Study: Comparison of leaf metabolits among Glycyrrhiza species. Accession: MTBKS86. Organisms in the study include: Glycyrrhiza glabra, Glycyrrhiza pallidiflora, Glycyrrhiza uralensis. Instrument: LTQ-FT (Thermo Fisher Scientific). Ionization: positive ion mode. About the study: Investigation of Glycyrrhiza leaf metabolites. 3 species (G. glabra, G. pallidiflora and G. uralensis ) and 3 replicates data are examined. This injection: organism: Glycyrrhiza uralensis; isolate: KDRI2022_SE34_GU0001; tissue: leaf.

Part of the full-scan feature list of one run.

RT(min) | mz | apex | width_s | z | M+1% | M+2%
33.91 | 705.201 | 2.1e4 | 10 | - | - | -
33.94 | 700.246 | 2.0e4 | 12 | - | - | -
33.96 | 236.184 | 2.9e4 | 15 | - | - | -
33.99 | 811.420 | 4.9e4 | 68 | - | - | -
33.99 | 609.256 | 3.7e4 | 66 | - | - | -
33.99 | 552.086 | 3.5e4 | 6 | - | - | -
33.99 | 311.995 | 2.2e4 | 41 | - | - | -
33.99 | 811.377 | 2.0e4 | 13 | - | - | -
34.01 | 1021.188 | 8.6e4 | 9 | - | - | -
34.01 | 468.082 | 5.3e4 | 7 | - | - | -
34.01 | 551.114 | 4.4e4 | 12 | - | - | -
34.01 | 551.082 | 3.9e4 | 12 | - | - | -
34.01 | 285.058 | 3.2e4 | 12 | - | - | -
34.06 | 551.097 | 5.6e4 | 9 | - | - | -
34.06 | 919.174 | 4.7e4 | 7 | 1 | 41 | -
34.06 | 224.557 | 4.5e4 | 6 | - | - | -
34.06 | 310.000 | 3.8e4 | 10 | - | - | -
34.06 | 449.121 | 3.3e4 | 18 | - | - | -
34.06 | 224.552 | 1.9e4 | 9 | - | - | -
34.08 | 914.237 | 7.8e4 | 7 | 1 | 33 | -
34.08 | 919.135 | 5.8e4 | 12 | 1 | 51 | -
34.08 | 1057.384 | 4.7e4 | 9 | 1 | 54 | -
34.08 | 224.550 | 3.5e4 | 13 | - | - | -
34.08 | 224.554 | 3.2e4 | 9 | - | - | -
34.08 | 224.548 | 2.2e4 | 7 | - | - | -
34.08 | 610.276 | 2.1e4 | 9 | - | - | -
34.08 | 577.122 | 2.1e4 | 7 | - | - | -
34.08 | 287.049 | 1.8e4 | 9 | - | - | -
34.08 | 914.181 | 1.5e4 | 7 | - | - | -
34.11 | 287.055 | 8.7e4 | 10 | - | - | -
34.11 | 471.075 | 6.0e4 | 13 | 1 | 25 | -
34.11 | 644.285 | 4.3e4 | 7 | 1 | 22 | -
34.11 | 649.240 | 3.9e4 | 6 | 1 | 24 | -
34.11 | 271.188 | 2.6e4 | 15 | - | - | -
34.11 | 609.271 | 2.1e4 | 23 | - | - | -
34.11 | 539.539 | 1.7e4 | 12 | - | - | -
34.13 | 819.235 | 2.8e4 | 9 | - | - | -
34.16 | 507.165 | 5.7e4 | 9 | 1 | 23 | -
34.16 | 331.139 | 1.6e4 | 6 | - | - | -
34.18 | 380.033 | 9.6e4 | 41 | - | - | -
34.18 | 379.039 | 3.6e4 | 13 | - | - | -
34.18 | 519.114 | 3.3e4 | 7 | - | - | -
34.18 | 475.113 | 3.0e4 | 7 | - | - | -
34.18 | 371.122 | 2.8e4 | 9 | - | - | -
34.18 | 366.167 | 2.7e4 | 10 | - | - | -
34.18 | 605.176 | 1.7e4 | 6 | - | - | -
34.18 | 249.206 | 1.6e4 | 66 | - | - | -
34.20 | 459.148 | 5.4e4 | 9 | - | - | -
34.20 | 435.129 | 5.3e4 | 7 | - | - | -
34.20 | 693.193 | 3.3e4 | 9 | - | - | -
34.20 | 1141.406 | 3.1e4 | 10 | 1 | 52 | -
34.20 | 285.076 | 1.7e4 | 9 | - | - | -
34.20 | 266.566 | 1.7e4 | 6 | - | - | -
34.20 | 481.130 | 1.6e4 | 9 | - | - | -
34.23 | 308.001 | 6.2e4 | 13 | - | - | -
34.23 | 533.140 | 5.7e4 | 10 | 1 | 26 | 33
34.23 | 933.270 | 2.6e4 | 7 | - | - | -
34.23 | 555.122 | 1.5e4 | 6 | - | - | -
34.25 | 543.242 | 4.9e4 | 13 | 1 | 23 | -
34.25 | 309.998 | 4.5e4 | 49 | - | - | -
34.25 | 977.366 | 2.6e4 | 7 | - | - | -
34.25 | 475.113 | 1.9e4 | 5 | - | - | -
34.28 | 496.182 | 6.3e4 | 10 | - | - | -
34.28 | 479.155 | 5.3e4 | 9 | - | - | -
34.28 | 501.137 | 3.4e4 | 9 | - | - | -
34.28 | 378.025 | 3.1e4 | 14 | - | - | -
34.28 | 538.287 | 3.1e4 | 13 | - | - | -
34.28 | 638.209 | 1.6e4 | 10 | - | - | -
34.30 | 904.347 | 5.2e4 | 9 | 1 | 39 | -
34.30 | 377.042 | 4.9e4 | 19 | - | - | -
34.30 | 909.302 | 4.1e4 | 7 | 1 | 41 | -
34.30 | 563.213 | 3.9e4 | 7 | - | - | -
34.30 | 498.255 | 2.1e4 | 10 | - | - | -
34.32 | 889.187 | 2.9e4 | 9 | 1 | 59 | -
34.32 | 613.308 | 1.7e4 | 7 | - | - | -
34.35 | 771.200 | 6.7e4 | 9 | 1 | 36 | -
34.35 | 889.152 | 4.0e4 | 9 | 1 | 44 | -
34.35 | 911.188 | 3.4e4 | 9 | 1 | 49 | -
34.35 | 635.290 | 1.9e4 | 9 | - | - | -
34.37 | 501.101 | 3.9e4 | 9 | - | - | -
34.37 | 609.219 | 2.4e4 | 9 | - | - | -
34.37 | 626.245 | 2.0e4 | 9 | - | - | -
34.37 | 631.201 | 1.5e4 | 10 | - | - | -
34.40 | 987.483 | 3.6e4 | 6 | 1 | 49 | -
34.40 | 684.346 | 3.1e4 | 9 | - | - | -
34.40 | 350.106 | 1.9e4 | 7 | - | - | -
34.40 | 689.301 | 1.8e4 | 9 | - | - | -
34.40 | 764.315 | 1.7e4 | 9 | - | - | -
34.42 | 631.276 | 9.4e4 | 7 | 1 | 32 | -
34.42 | 589.251 | 4.2e4 | 9 | 1 | 24 | -
34.42 | 497.168 | 2.7e4 | 7 | - | - | -
34.42 | 793.330 | 2.6e4 | 7 | - | - | -
34.42 | 972.345 | 2.2e4 | 7 | 1 | 55 | -
34.42 | 988.405 | 2.1e4 | 13 | 1 | 53 | -
34.42 | 631.249 | 1.6e4 | 7 | - | - | -
34.44 | 977.366 | 9.0e4 | 7 | 1 | 52 | 13
34.44 | 451.124 | 7.0e4 | 6 | - | - | -
34.44 | 811.922 | 1.6e4 | 22 | - | - | -
34.44 | 611.232 | 1.5e4 | 8 | - | - | -
34.47 | 605.188 | 3.1e4 | 6 | - | - | -
